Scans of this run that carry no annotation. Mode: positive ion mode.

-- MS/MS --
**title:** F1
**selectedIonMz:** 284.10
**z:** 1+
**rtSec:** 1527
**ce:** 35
	151.91 : 999

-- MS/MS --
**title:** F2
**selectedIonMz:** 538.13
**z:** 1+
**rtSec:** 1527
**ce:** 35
	231.01 : 58
	306.10 : 123
	317.10 : 47
	334.01 : 999
	409.04 : 712
	520.15 : 112

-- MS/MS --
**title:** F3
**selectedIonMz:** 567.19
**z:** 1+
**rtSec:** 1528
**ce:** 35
	284.03 : 999

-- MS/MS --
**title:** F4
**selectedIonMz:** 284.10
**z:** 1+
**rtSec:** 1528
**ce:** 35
	151.94 : 779
	152.90 : 999

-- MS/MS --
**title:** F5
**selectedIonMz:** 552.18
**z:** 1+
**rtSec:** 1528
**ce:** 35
	284.06 : 999
	389.21 : 62
	533.34 : 45
	534.18 : 62

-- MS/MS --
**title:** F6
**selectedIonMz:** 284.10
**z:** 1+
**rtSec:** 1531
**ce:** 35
	151.90 : 999

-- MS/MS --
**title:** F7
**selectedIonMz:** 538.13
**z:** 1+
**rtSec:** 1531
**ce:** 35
	231.02 : 68
	305.97 : 112
	317.07 : 56
	334.00 : 999
	408.99 : 762
	520.15 : 123

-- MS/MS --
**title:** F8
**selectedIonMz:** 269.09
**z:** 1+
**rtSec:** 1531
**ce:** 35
	136.87 : 999
	251.08 : 35

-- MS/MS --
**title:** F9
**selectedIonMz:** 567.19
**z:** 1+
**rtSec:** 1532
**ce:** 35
	283.97 : 999
	548.37 : 33
	549.36 : 42

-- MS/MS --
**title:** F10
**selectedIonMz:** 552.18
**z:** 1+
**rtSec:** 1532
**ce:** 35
	284.06 : 999
	462.03 : 34
	498.84 : 37
	508.37 : 50
	524.38 : 39
	534.09 : 74

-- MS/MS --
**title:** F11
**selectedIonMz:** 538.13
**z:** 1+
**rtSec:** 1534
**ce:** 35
	230.99 : 58
	306.00 : 111
	317.03 : 47
	334.02 : 999
	409.02 : 725
	520.19 : 92

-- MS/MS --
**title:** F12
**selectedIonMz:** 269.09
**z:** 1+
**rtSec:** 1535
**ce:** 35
	136.99 : 999
	251.18 : 50

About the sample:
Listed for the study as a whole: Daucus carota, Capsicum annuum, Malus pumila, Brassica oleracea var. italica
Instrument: LTQ-FT (Thermo Fisher Scientific)
This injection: organism: Solanum melongena; isolate: KDRI2022_SE62_KP006; tissue: fruit
Project: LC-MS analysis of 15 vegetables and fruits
